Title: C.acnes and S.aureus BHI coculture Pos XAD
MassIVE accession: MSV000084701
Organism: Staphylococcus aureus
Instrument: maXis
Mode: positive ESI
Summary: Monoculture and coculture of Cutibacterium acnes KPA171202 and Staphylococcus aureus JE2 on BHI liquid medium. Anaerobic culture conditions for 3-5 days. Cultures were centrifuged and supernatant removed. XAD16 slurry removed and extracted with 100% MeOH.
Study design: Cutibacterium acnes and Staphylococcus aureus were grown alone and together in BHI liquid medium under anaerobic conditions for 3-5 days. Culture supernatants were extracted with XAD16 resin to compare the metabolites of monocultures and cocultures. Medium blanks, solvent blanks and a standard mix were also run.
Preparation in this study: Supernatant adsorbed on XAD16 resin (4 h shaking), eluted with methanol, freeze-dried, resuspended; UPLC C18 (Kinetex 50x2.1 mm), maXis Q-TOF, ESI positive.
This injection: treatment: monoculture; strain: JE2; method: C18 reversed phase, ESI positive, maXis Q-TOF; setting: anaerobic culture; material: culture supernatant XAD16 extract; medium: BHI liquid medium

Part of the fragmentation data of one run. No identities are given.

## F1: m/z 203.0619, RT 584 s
mz,intensity
122.0719,7
134.0584,6
138.0568,8
146.0756,12
155.0620,6
159.0584,6
159.0880,20
160.0872,7
163.0954,10
170.0806,10
176.0492,6
188.0432,18
201.1076,8
203.0618,100

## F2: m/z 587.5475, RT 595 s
mz,intensity
118.0945,3
156.0808,3
184.0751,3
202.0492,3
211.1419,5
225.1238,3
259.1005,3
269.0956,3
280.0671,3
282.1491,3
344.1859,3
361.1509,4
371.2260,4
411.1529,3
426.0762,3
585.1862,3
585.3496,5
587.5505,100

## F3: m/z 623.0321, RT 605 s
mz,intensity
269.9430,9
331.9492,26
351.9554,9
354.9400,12
391.9766,8
393.9712,29
413.9778,20
415.9688,15
455.9878,13
457.9806,10
475.9932,27
477.9865,48
478.9928,16
495.9891,9
540.0083,100
541.0055,14
558.0131,36
623.0321,94

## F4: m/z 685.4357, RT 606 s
mz,intensity
112.0913,1
183.1476,1
243.1322,1
244.1369,1
245.1219,1
339.1330,1
408.1872,1
440.2122,1
442.2076,1
496.2739,1
552.3308,2
644.2702,1
655.2753,1
671.1418,1
682.2626,1
683.2264,2
683.3543,1
685.4346,100

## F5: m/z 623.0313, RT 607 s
mz,intensity
269.9346,6
287.9465,7
331.9572,11
351.9527,9
353.9575,8
373.9644,6
393.9682,20
395.9611,8
413.9755,9
415.9724,12
455.9848,26
475.9942,22
477.9891,47
478.9896,7
540.0041,100
541.0111,16
558.0154,27
623.0300,100

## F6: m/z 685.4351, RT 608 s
mz,intensity
184.0743,1
187.1066,1
232.0492,1
235.1172,1
277.0908,1
281.2903,1
355.2634,1
417.1512,1
440.2133,1
457.1678,1
495.2620,1
496.2754,1
513.1856,1
553.3380,2
570.2009,1
682.2786,1
683.3538,1
685.4353,100

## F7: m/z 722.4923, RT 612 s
mz,intensity
370.1583,3
401.1810,3
439.2047,11
464.2158,3
495.1781,4
495.2621,49
496.2726,17
551.3278,53
552.3373,15
553.3323,4
607.3917,46
608.3858,18
663.4500,26
664.4589,4
665.4656,3
685.4354,100
686.4433,5
703.4538,5

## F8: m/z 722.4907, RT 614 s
mz,intensity
187.1113,8
261.1184,5
294.1785,4
313.0877,5
383.1451,4
439.2047,12
495.2672,70
496.2676,25
551.3297,72
552.3344,24
553.3425,5
607.3909,34
608.3881,13
609.4008,5
663.4638,27
664.4525,6
665.4639,5
685.4337,100

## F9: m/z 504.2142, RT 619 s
mz,intensity
129.0671,5
146.0395,5
157.0653,6
183.0906,19
184.0752,69
185.0771,6
188.0684,8
207.0756,5
229.0953,100
230.0975,14
237.0499,5
238.0490,7
241.1401,5
257.0875,6
265.1337,8
283.1499,6
415.0996,5
461.1707,6

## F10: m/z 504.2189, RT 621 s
mz,intensity
130.0641,9
148.0523,5
159.0915,8
171.1111,5
183.0905,20
184.0764,45
185.0747,12
188.0700,6
196.2029,4
199.1125,5
213.0648,8
227.0213,5
229.0957,100
230.1018,14
257.0931,4
264.0819,6
280.1515,4
360.0081,5

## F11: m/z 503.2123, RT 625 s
mz,intensity
130.0585,8
146.0586,6
152.0757,6
159.0879,6
183.0935,27
184.0734,67
185.0777,9
188.0731,8
199.1096,8
225.0414,5
229.0965,100
230.1030,31
231.1007,6
257.0883,8
319.0899,7
328.1593,8
329.1629,8
503.2111,6

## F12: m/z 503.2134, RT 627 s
mz,intensity
121.0888,5
130.0623,7
148.0600,6
156.0800,5
168.0803,7
183.0923,46
184.0714,46
185.0761,9
188.0714,14
199.1036,6
200.0443,5
229.0958,100
229.1966,5
230.0955,16
232.0298,5
257.0921,9
328.1130,6
387.1161,5

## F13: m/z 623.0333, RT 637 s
mz,intensity
288.9489,7
289.9453,9
290.9185,9
291.9423,9
351.9580,9
373.9630,8
393.9684,15
413.9767,19
415.9692,19
455.9833,26
475.9913,27
477.9494,7
477.9908,35
540.0045,87
541.0053,14
558.0199,28
621.4158,7
623.0305,100

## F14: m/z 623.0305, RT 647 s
mz,intensity
311.2962,10
329.9609,13
331.9497,14
393.9682,20
395.9496,9
413.9716,13
415.9736,13
416.9637,10
455.9871,23
457.9793,16
475.9958,22
477.9853,37
494.0104,11
540.0052,93
541.0054,16
558.0162,40
559.5121,11
623.0272,100

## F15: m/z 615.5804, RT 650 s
mz,intensity
202.1270,6
206.9996,6
233.1263,6
269.0891,6
291.0495,6
331.1876,6
339.1825,6
351.0334,6
384.3326,7
387.1562,6
392.0862,7
501.1763,6
537.0182,6
559.5190,49
560.5099,13
613.2877,6
613.5176,6
615.5786,100

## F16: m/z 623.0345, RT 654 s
mz,intensity
229.1526,10
269.9473,10
292.9303,8
311.3034,12
331.9511,19
349.9591,9
351.9566,16
353.9535,8
393.9684,13
413.9815,9
415.9702,10
475.9903,21
477.9933,17
478.9938,10
540.0057,85
541.0084,9
558.0149,24
623.0330,100

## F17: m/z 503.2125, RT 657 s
mz,intensity
112.0754,5
156.0804,5
183.0884,16
184.0747,37
185.0778,10
188.0691,15
195.0196,5
199.1053,5
226.1239,5
229.0951,100
230.0991,19
238.0565,5
313.1263,5
314.1027,4
329.0423,6
443.1636,4
500.4065,4
501.3737,6

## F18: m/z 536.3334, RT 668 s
mz,intensity
184.0732,5
253.0394,48
254.0480,14
281.2951,34
282.2796,100
283.2817,26
299.3075,16
309.1014,41
310.1053,14
327.1118,8
332.0944,7
346.2052,9
365.1664,40
366.1765,14
383.1733,5
393.2185,8
489.2719,7
499.2715,22

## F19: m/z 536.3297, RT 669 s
mz,intensity
251.1334,3
253.0416,25
279.1208,4
281.2993,7
282.0839,4
282.2786,100
283.2796,7
299.3037,15
300.3015,3
309.1041,21
343.2163,4
365.1666,24
366.1641,8
392.2132,4
421.2255,5
489.2678,10
499.2704,17
534.1776,3

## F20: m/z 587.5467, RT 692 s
mz,intensity
109.0281,4
118.0660,4
160.0007,5
162.0472,5
175.0306,4
176.0659,8
231.1196,5
266.0224,5
275.1266,6
291.0621,4
362.0835,4
383.0091,4
393.2395,4
401.1312,4
471.2469,4
584.2355,5
585.2217,4
587.5464,100

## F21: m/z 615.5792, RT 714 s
mz,intensity
163.0520,11
175.0345,6
184.9767,8
215.0173,5
285.0496,5
291.1327,5
317.9718,5
343.2190,5
379.1816,5
397.0494,6
425.1811,6
437.1926,5
467.1990,5
470.1073,6
559.5180,8
615.5784,100

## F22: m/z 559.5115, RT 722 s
mz,intensity
160.0384,8
175.0337,7
225.0299,4
299.1283,5
313.0662,5
418.0700,4
512.2380,7
517.1697,6
522.2642,5
559.5120,100

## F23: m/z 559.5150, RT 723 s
mz,intensity
175.0292,7
189.0176,5
189.0512,6
191.0387,8
197.0633,5
223.1784,6
230.0780,5
233.0351,5
268.1244,5
279.0608,6
283.9996,5
351.0563,7
445.0776,5
515.1812,7
559.5134,100

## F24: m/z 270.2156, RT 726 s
mz,intensity
126.0902,6
127.0980,6
132.9865,7
140.1056,24
150.0908,5
167.1194,18
168.1033,24
169.0847,8
207.1549,6
212.1434,6
224.1281,38
225.1596,100
225.2041,5
226.1444,44
226.2549,7
270.2162,12

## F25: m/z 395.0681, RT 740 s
mz,intensity
135.0824,5
175.0347,100
176.0667,12
226.0379,4
261.0705,5
295.1280,4
349.2192,9
350.2044,10
392.2623,4
393.2352,5

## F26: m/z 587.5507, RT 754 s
mz,intensity
175.0338,4
176.0355,7
315.1785,5
320.0765,5
358.1434,4
437.1771,9
442.2083,5
490.1179,4
518.2122,4
519.2701,5
587.5525,100

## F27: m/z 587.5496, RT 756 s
mz,intensity
175.0361,9
176.0642,4
200.9725,5
341.1150,4
361.1765,4
436.2277,5
437.2002,5
439.1745,4
456.1559,5
498.2360,4
585.1473,4
585.2975,4
587.5463,100

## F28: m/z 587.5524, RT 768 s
mz,intensity
175.0349,8
227.1012,5
228.9900,2
298.0301,2
300.1099,2
318.1358,3
338.0753,3
372.1248,2
380.0523,3
474.2812,3
545.2520,2
587.5543,100

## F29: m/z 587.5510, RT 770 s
mz,intensity
263.1447,2
329.0933,2
363.0457,2
409.1906,2
414.0133,2
474.1597,3
476.2479,2
519.2571,3
584.2811,2
585.5229,2
587.5547,100

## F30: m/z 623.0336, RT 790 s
mz,intensity
287.9463,7
289.9399,7
331.9509,10
351.9525,7
352.9418,7
354.9417,7
393.9676,20
413.9716,9
415.9702,11
455.9893,22
457.9814,7
475.9928,15
477.9874,36
540.0067,98
541.0103,17
558.0151,30
559.0240,8
623.0308,100

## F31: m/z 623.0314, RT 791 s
mz,intensity
289.9449,6
309.9492,7
331.9515,16
351.9591,11
353.9512,9
393.9669,21
395.9691,7
413.9733,17
415.9704,12
455.9913,19
457.9804,8
475.9935,23
477.9886,40
478.9860,7
540.0059,100
541.0086,11
558.0164,34
623.0317,89

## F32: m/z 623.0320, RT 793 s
mz,intensity
274.9328,8
287.9484,7
289.9397,7
290.9255,8
329.9588,7
331.9555,13
351.9613,9
393.9708,23
413.9756,24
415.9686,11
455.9832,16
475.9922,21
477.9897,37
478.9885,9
540.0064,100
541.0118,13
558.0153,33
623.0291,99

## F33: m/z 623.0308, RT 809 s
mz,intensity
287.9468,5
289.9418,9
329.9572,5
331.9529,12
351.9582,8
393.9677,20
413.9756,14
415.9727,13
455.9875,21
457.9857,6
475.9936,18
477.9874,36
478.9882,7
540.0066,94
541.0071,13
558.0164,33
559.0203,5
623.0314,100

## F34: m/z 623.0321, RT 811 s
mz,intensity
287.9481,5
289.9429,7
331.9521,11
349.9637,5
351.9598,8
373.9615,6
393.9708,25
413.9741,11
415.9724,14
455.9881,20
457.9824,6
475.9933,22
477.9885,42
478.9850,5
540.0056,99
541.0131,13
558.0158,27
623.0321,100

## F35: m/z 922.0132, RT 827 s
mz,intensity
138.0548,11
140.0663,4
182.0759,4
186.0681,4
187.1002,4
204.0914,4
209.0826,4
229.1596,5
244.1283,9
274.0876,4
360.9666,4
514.8373,4
569.7266,4
623.0018,4
789.9871,4
922.0128,100
